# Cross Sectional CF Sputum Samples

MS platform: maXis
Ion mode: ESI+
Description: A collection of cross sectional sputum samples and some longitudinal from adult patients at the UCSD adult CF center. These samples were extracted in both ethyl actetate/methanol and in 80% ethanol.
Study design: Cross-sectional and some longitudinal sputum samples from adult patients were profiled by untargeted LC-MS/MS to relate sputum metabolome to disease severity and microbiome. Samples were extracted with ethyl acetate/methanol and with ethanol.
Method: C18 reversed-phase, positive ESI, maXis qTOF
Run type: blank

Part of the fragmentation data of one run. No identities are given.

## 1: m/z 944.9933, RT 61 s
++++ (above 60% of base peak): m/z 176.062,209.103,707.888,945.002
+++ (25-60%): m/z 160.033,564.830,607.866,698.767,708.015,733.707,742.922,753.897,782.797,784.812,789.262,789.781,806.749

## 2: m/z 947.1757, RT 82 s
++++ (above 60% of base peak): m/z 943.993
++ (5-25%): m/z 86.095,118.087,176.057,187.067,199.177,231.094,242.182,258.842,292.996,300.998,355.144,366.142,399.171,489.258,509.213,514.322,565.076,848.436,852.478,876.416,945.010

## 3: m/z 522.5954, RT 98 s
++++ (above 60% of base peak): m/z 522.594
+++ (25-60%): m/z 184.072
++ (5-25%): m/z 86.093,121.100,154.062,155.008,176.060,177.159,179.175,199.020,220.187,222.073,335.262,338.107,339.289,340.291,387.848,465.227,466.214,507.614,516.367,520.554

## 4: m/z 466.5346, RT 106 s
++++ (above 60% of base peak): m/z 466.533
++ (5-25%): m/z 127.085,135.114,177.077,184.070,184.983,188.056,196.106,233.120,242.287,243.282,257.004,312.319,313.194,319.228,366.405,380.201,381.683,388.235,446.255,462.175,464.315

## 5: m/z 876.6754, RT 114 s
++++ (above 60% of base peak): m/z 184.073
+++ (25-60%): m/z 146.983
++ (5-25%): m/z 89.056,185.080,313.285,331.259,541.690,559.503,597.233,611.527,676.674,712.412,720.953,757.503,758.517,791.581,816.580,817.598,822.550,838.701,874.659,876.672

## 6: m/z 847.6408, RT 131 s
++++ (above 60% of base peak): m/z 184.071
+++ (25-60%): m/z 790.579
++ (5-25%): m/z 95.086,146.984,182.875,185.069,203.136,217.159,239.237,361.279,464.358,643.609,723.595,731.482,782.565,785.482,788.557,789.471,789.581,791.584,792.565,808.005

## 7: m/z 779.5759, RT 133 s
++++ (above 60% of base peak): m/z 184.073
+++ (25-60%): m/z 361.270
++ (5-25%): m/z 95.085,120.091,135.113,146.982,164.006,185.079,246.233,251.227,339.292,339.316,362.274,387.290,388.292,577.532,585.530,599.496,600.499,640.620,723.495,731.489

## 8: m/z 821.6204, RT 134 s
++++ (above 60% of base peak): m/z 184.072
++ (5-25%): m/z 86.100,117.910,146.977,147.115,148.086,148.997,175.146,218.024,313.131,560.497,631.555,705.487,759.521,760.535,763.568,764.601,766.560,768.572,817.586,818.596,819.608

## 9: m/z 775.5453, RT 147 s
++++ (above 60% of base peak): m/z 184.074
++ (5-25%): m/z 119.087,164.007,164.028,185.075,186.076,194.998,307.305,339.289,361.273,384.858,387.292,490.367,604.542,633.517,655.468,719.562,731.508,732.503,772.529,772.607,773.627

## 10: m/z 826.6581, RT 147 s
++++ (above 60% of base peak): m/z 184.071
++ (5-25%): m/z 125.003,127.844,139.071,141.156,175.177,184.118,185.074,204.086,226.955,229.110,278.929,305.978,521.225,526.174,563.084,619.622,643.511,755.542,758.610,785.495,824.637

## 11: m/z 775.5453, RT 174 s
++++ (above 60% of base peak): m/z 184.073
+++ (25-60%): m/z 164.008,775.550
++ (5-25%): m/z 80.945,120.961,163.146,185.075,190.013,257.224,307.295,385.271,387.289,418.306,522.599,591.545,635.534,731.498,733.503,733.536,733.596,772.534,773.525

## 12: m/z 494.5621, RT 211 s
++++ (above 60% of base peak): m/z 494.563
++ (5-25%): m/z 242.243,242.277,243.258,256.260,270.280,270.312,452.483
+ (below 5%): m/z 80.949,85.104,87.977,88.080,96.916,116.106,158.155,162.056,279.879,312.140,358.160,365.192,456.063,491.786

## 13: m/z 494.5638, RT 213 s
++++ (above 60% of base peak): m/z 494.561
++ (5-25%): m/z 89.062,135.006,242.282,256.263,270.277,312.832,452.485
+ (below 5%): m/z 102.089,133.082,176.065,177.066,188.995,226.952,242.248,243.292,270.341,275.065,324.095,424.292,428.907,478.585

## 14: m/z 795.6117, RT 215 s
++++ (above 60% of base peak): m/z 184.073
++ (5-25%): m/z 124.943,161.079,167.981,196.998,197.956,218.918,226.948,291.220,311.151,313.906,339.292,340.290,341.292,354.985,496.404,601.045,603.547,649.664,735.528,736.664,757.500

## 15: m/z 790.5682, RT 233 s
++++ (above 60% of base peak): m/z 184.073
+++ (25-60%): m/z 605.542,606.558
++ (5-25%): m/z 89.062,146.983,165.143,185.076,189.164,216.922,229.959,264.257,271.165,326.892,339.283,353.286,353.982,534.654,585.872,599.914,678.704,732.497,790.571

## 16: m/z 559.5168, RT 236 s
++++ (above 60% of base peak): m/z 559.515
++ (5-25%): m/z 87.977,90.992,119.998,158.963,161.991,162.999,181.059,184.886,198.869,210.162,218.917,220.955,242.944,271.214,280.278,298.971,308.949,352.301,376.940,471.267,508.291

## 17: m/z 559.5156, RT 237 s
++++ (above 60% of base peak): m/z 559.517
++ (5-25%): m/z 121.100,147.016,162.049,180.015,190.016,215.998,216.913,226.949,228.954,256.816,285.142,293.919,321.352,321.909,352.976,364.846,415.331,452.149,472.662,498.070,538.098

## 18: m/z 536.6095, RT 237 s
++++ (above 60% of base peak): m/z 536.611
+++ (25-60%): m/z 281.294,282.279,299.305
++ (5-25%): m/z 90.980,117.065,135.001,151.849,162.908,196.889,216.922,226.952,227.111,234.930,243.956,284.291,286.042,340.796,343.775,365.964,399.213,534.286

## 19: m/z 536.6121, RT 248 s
++++ (above 60% of base peak): m/z 282.278,536.611
++ (5-25%): m/z 107.968,135.001,162.999,205.013,208.889,216.925,216.954,233.030,234.020,254.245,256.268,281.301,283.282,300.308,343.226,372.154,375.105,428.907,494.550,518.579

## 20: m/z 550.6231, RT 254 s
++++ (above 60% of base peak): m/z 550.628
+++ (25-60%): m/z 218.913
++ (5-25%): m/z 121.064,134.016,148.005,158.965,162.997,189.051,203.174,223.906,233.019,254.837,284.295,296.325,318.155,321.917,337.104,357.256,411.142,431.163,535.580,548.359
